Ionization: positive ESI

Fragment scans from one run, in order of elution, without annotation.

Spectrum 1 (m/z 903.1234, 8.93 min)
215.127	11,
309.268	9,
823.527	10,
899.596	13,
899.661	17,
900.136	8,
900.604	15,
900.678	12,
901.623	36,
903.120	100

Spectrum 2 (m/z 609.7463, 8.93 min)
115.075	10,
142.121	10,
227.063	17,
247.206	10,
591.285	10,
607.393	21,
607.424	20,
607.474	26,
607.930	27,
609.743	100

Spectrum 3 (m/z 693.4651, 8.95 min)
133.085	9,
190.907	9,
309.282	22,
310.280	12,
690.459	19,
690.502	12,
691.472	20,
691.512	25,
691.928	19,
693.466	100

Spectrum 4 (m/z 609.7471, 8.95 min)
101.109	13,
134.090	15,
222.158	12,
358.214	14,
585.830	15,
606.465	15,
607.388	13,
607.442	16,
608.065	22,
609.749	100

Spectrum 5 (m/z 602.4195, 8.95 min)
81.030	10,
97.098	9,
173.076	10,
185.125	10,
267.179	9,
317.172	22,
411.362	100,
412.367	27,
445.265	11,
599.485	10

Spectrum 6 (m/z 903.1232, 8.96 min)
127.093	7,
583.404	10,
899.061	8,
899.589	8,
899.675	9,
900.138	12,
900.641	14,
901.094	8,
901.618	50,
903.122	100

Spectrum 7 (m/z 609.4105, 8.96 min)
153.089	11,
215.153	19,
254.154	12,
272.847	11,
285.204	20,
327.868	12,
510.471	11,
606.419	20,
607.394	15,
609.413	100

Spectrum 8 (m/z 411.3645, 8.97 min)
137.134	4,
157.095	5,
158.146	6,
190.168	5,
191.188	5,
261.146	5,
391.311	5,
404.353	5,
409.371	11,
411.363	100

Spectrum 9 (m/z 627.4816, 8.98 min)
212.915	8,
414.995	7,
540.378	8,
623.035	10,
624.035	100,
624.421	35,
624.469	8,
625.039	26,
625.461	20,
627.486	79

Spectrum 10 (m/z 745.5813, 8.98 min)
323.255	6,
684.461	7,
741.574	5,
742.460	15,
742.628	5,
742.978	8,
743.446	16,
743.510	16,
743.565	27,
745.581	100

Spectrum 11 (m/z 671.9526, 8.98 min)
83.086	14,
209.112	12,
231.148	13,
294.215	13,
309.277	23,
669.329	14,
669.455	43,
669.475	37,
670.450	25,
671.954	100

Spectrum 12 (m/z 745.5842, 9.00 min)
309.272	5,
407.237	3,
742.442	5,
742.489	6,
742.553	3,
742.993	5,
743.495	6,
743.556	14,
743.985	5,
745.580	100

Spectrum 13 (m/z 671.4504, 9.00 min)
307.250	12,
309.289	11,
390.308	6,
432.196	7,
652.449	7,
668.479	8,
669.351	9,
669.492	12,
669.937	11,
671.450	100

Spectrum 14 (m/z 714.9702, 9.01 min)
147.115	14,
309.274	16,
323.257	16,
711.464	19,
711.557	26,
711.973	17,
712.469	18,
712.580	18,
712.966	15,
714.973	100

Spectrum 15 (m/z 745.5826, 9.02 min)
173.077	3,
309.282	5,
741.573	3,
741.720	4,
742.005	3,
742.455	3,
742.495	3,
743.479	8,
743.566	31,
745.581	100

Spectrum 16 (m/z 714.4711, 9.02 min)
81.066	42,
172.119	27,
213.075	28,
311.296	45,
711.442	67,
711.559	46,
711.989	45,
712.476	35,
712.549	41,
714.478	100

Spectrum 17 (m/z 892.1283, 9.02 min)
115.074	19,
117.088	21,
214.150	12,
243.157	13,
273.184	21,
888.096	89,
888.593	100,
889.110	50,
889.584	26,
890.584	35

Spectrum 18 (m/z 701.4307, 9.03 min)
137.103	10,
227.133	12,
302.208	11,
697.426	17,
698.432	28,
698.482	29,
698.983	56,
699.470	23,
699.544	31,
701.431	100

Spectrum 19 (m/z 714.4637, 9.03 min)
95.080	26,
323.257	43,
672.517	23,
710.460	24,
710.992	22,
711.530	44,
711.593	29,
712.497	25,
712.789	30,
714.467	100

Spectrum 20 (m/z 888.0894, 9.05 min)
115.076	15,
257.138	12,
309.274	21,
680.454	12,
802.561	13,
884.602	12,
885.217	11,
885.610	13,
885.684	11,
888.101	100

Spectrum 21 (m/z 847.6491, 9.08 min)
175.135	9,
571.402	7,
765.011	8,
843.544	12,
844.057	11,
844.576	15,
845.045	31,
845.576	17,
845.629	27,
847.646	100

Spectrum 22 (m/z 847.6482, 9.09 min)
293.212	7,
305.872	5,
311.289	5,
843.579	5,
844.043	13,
844.544	10,
845.048	19,
845.544	8,
845.637	28,
847.646	100

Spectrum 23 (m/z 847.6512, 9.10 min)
101.097	9,
233.178	9,
311.291	10,
525.882	12,
568.379	7,
760.032	7,
844.535	12,
845.549	9,
845.628	37,
847.647	100

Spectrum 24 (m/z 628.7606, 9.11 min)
190.899	10,
331.277	9,
412.376	10,
624.025	9,
625.053	10,
625.299	11,
625.421	13,
626.432	19,
626.883	10,
628.757	100

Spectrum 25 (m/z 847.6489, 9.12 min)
309.282	6,
760.009	9,
789.586	6,
843.548	7,
843.607	7,
844.057	14,
844.559	17,
845.568	14,
845.622	24,
847.651	100

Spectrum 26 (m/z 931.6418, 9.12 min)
165.067	6,
307.285	7,
311.292	8,
847.553	9,
927.642	6,
927.688	7,
928.643	11,
929.653	21,
930.102	8,
931.646	100

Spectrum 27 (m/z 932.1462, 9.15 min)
153.086	6,
287.877	5,
847.563	5,
929.105	7,
929.637	6,
929.699	7,
929.916	5,
930.302	6,
930.636	31,
932.147	100

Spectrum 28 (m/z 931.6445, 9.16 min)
311.290	12,
528.346	8,
692.483	11,
832.552	12,
851.557	8,
927.082	8,
927.584	9,
928.095	18,
929.681	19,
931.647	100

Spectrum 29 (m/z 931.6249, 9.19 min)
117.092	94,
421.951	77,
487.361	75,
844.542	75,
848.556	77,
849.040	83,
851.591	79,
880.903	81,
929.687	100,
929.732	92

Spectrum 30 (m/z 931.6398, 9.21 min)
565.393	11,
847.036	11,
848.058	17,
848.557	12,
928.616	12,
929.151	12,
929.632	18,
929.684	15,
929.958	14,
931.645	100

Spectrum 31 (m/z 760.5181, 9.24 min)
325.272	24,
662.423	20,
706.807	21,
756.535	43,
757.009	36,
757.499	36,
757.576	34,
758.484	48,
758.528	26,
760.507	100

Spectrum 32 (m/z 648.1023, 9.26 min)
215.016	13,
303.213	14,
644.447	18,
644.933	14,
645.483	38,
645.924	14,
645.967	18,
646.424	16,
646.480	29,
648.111	100

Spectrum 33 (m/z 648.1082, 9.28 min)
108.086	10,
117.092	21,
233.166	9,
644.442	14,
644.863	7,
644.945	16,
645.453	18,
645.938	9,
646.440	14,
648.105	100

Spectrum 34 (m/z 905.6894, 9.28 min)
737.446	7,
825.527	7,
851.599	13,
851.918	11,
857.423	7,
902.625	8,
903.115	9,
903.570	7,
903.682	32,
905.691	100

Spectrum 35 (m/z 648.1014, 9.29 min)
115.075	5,
168.068	6,
175.132	10,
255.229	5,
583.888	5,
644.702	7,
644.763	5,
645.464	14,
646.467	5,
648.108	100

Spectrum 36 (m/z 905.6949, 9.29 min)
175.145	9,
309.283	14,
311.284	11,
790.224	11,
901.586	14,
901.647	13,
902.595	22,
903.586	14,
903.673	57,
905.691	100

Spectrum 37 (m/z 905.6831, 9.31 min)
293.206	9,
454.098	20,
737.988	9,
759.444	8,
901.572	10,
902.097	11,
902.585	11,
903.700	16,
904.091	12,
905.692	100

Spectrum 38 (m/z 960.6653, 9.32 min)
91.054	8,
327.228	9,
338.289	10,
365.304	9,
744.985	8,
863.537	8,
883.499	9,
956.709	14,
958.631	17,
960.663	100

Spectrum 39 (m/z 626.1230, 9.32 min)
269.935	3,
331.949	3,
393.975	4,
455.984	3,
540.007	5,
541.007	9,
622.026	16,
623.033	100,
623.430	3,
624.035	19

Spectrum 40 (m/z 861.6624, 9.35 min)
803.228	8,
803.565	7,
857.577	8,
857.689	9,
858.079	7,
858.595	7,
859.598	12,
859.645	33,
860.064	7,
861.664	100

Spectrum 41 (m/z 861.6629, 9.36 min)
207.100	5,
215.127	6,
803.225	9,
803.561	5,
824.477	6,
857.581	12,
858.041	5,
859.065	6,
859.644	22,
861.665	100

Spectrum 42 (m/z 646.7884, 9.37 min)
87.046	61,
248.164	90,
267.173	95,
314.773	59,
326.731	56,
401.261	54,
621.401	54,
643.523	57,
644.438	100,
644.950	66

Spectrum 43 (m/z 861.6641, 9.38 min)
87.042	5,
161.116	5,
693.467	4,
857.553	7,
858.074	8,
859.085	7,
859.601	11,
859.650	23,
860.039	4,
861.667	100

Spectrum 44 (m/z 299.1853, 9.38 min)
133.098	42,
216.075	35,
227.152	47,
230.138	71,
241.156	33,
253.175	36,
280.305	38,
283.175	100,
297.136	29,
297.168	45

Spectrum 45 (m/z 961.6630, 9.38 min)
177.108	13,
455.215	15,
737.480	14,
826.063	14,
957.112	14,
958.116	14,
958.654	25,
959.169	17,
959.649	46,
961.664	100

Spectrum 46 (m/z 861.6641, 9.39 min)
215.133	6,
278.219	4,
803.221	8,
803.557	8,
857.868	7,
858.041	4,
858.554	9,
859.586	6,
859.650	24,
861.660	100

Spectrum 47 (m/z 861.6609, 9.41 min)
175.135	3,
782.014	3,
803.214	6,
803.558	3,
803.847	4,
857.617	5,
858.571	7,
859.091	3,
859.636	10,
861.663	100

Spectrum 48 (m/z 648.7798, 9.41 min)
199.154	9,
247.175	10,
277.181	10,
409.255	9,
434.776	8,
447.305	9,
640.200	8,
646.462	11,
646.958	8,
648.781	100

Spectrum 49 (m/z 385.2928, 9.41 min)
132.984	6,
184.891	6,
253.189	7,
309.194	12,
338.339	8,
343.260	6,
349.229	6,
358.777	6,
383.279	35,
385.292	100

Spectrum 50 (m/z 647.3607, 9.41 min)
99.079	47,
415.304	40,
429.291	57,
511.446	100,
612.416	45,
619.577	50,
644.450	88,
644.946	80,
645.486	57,
647.364	98

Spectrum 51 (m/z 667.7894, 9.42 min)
103.073	24,
117.092	40,
629.376	35,
647.966	20,
662.066	21,
665.438	100,
665.530	20,
665.941	27,
666.107	22,
667.798	78

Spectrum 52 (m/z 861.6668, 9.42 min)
514.490	6,
707.441	6,
779.519	10,
782.564	6,
803.210	10,
857.699	6,
858.620	6,
859.064	12,
859.643	10,
861.664	100

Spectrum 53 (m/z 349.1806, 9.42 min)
151.100	41,
181.006	20,
203.090	20,
216.098	24,
217.123	45,
232.108	24,
289.128	16,
313.185	25,
347.002	19,
347.167	100

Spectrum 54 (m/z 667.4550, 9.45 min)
117.098	14,
195.807	26,
197.118	21,
206.159	19,
247.158	15,
662.598	15,
664.459	47,
664.978	16,
665.455	42,
667.454	100

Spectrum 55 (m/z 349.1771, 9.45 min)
80.947	23,
151.093	29,
152.119	28,
199.161	48,
217.037	28,
279.153	31,
287.151	26,
332.102	23,
347.024	33,
347.181	100

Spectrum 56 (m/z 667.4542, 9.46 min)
175.139	13,
291.207	12,
316.023	9,
351.221	9,
496.267	12,
505.330	15,
664.463	17,
664.940	11,
665.453	30,
667.456	100

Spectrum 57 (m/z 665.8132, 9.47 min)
115.074	90,
117.092	65,
259.033	69,
267.174	67,
286.186	61,
309.302	65,
422.269	65,
607.388	86,
662.506	76,
663.477	100

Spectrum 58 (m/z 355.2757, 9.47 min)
125.014	58,
129.997	58,
146.085	56,
177.094	53,
195.176	64,
263.145	61,
295.147	72,
353.155	100,
353.198	58,
353.358	53

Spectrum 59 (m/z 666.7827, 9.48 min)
214.118	14,
367.925	21,
383.155	19,
405.215	14,
488.331	15,
608.401	14,
634.426	14,
641.944	13,
663.459	41,
666.778	100

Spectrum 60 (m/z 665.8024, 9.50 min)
133.085	100,
171.071	85,
257.175	90,
429.936	90,
439.183	80,
441.283	82,
525.357	90,
662.449	85,
663.435	82,
663.469	100
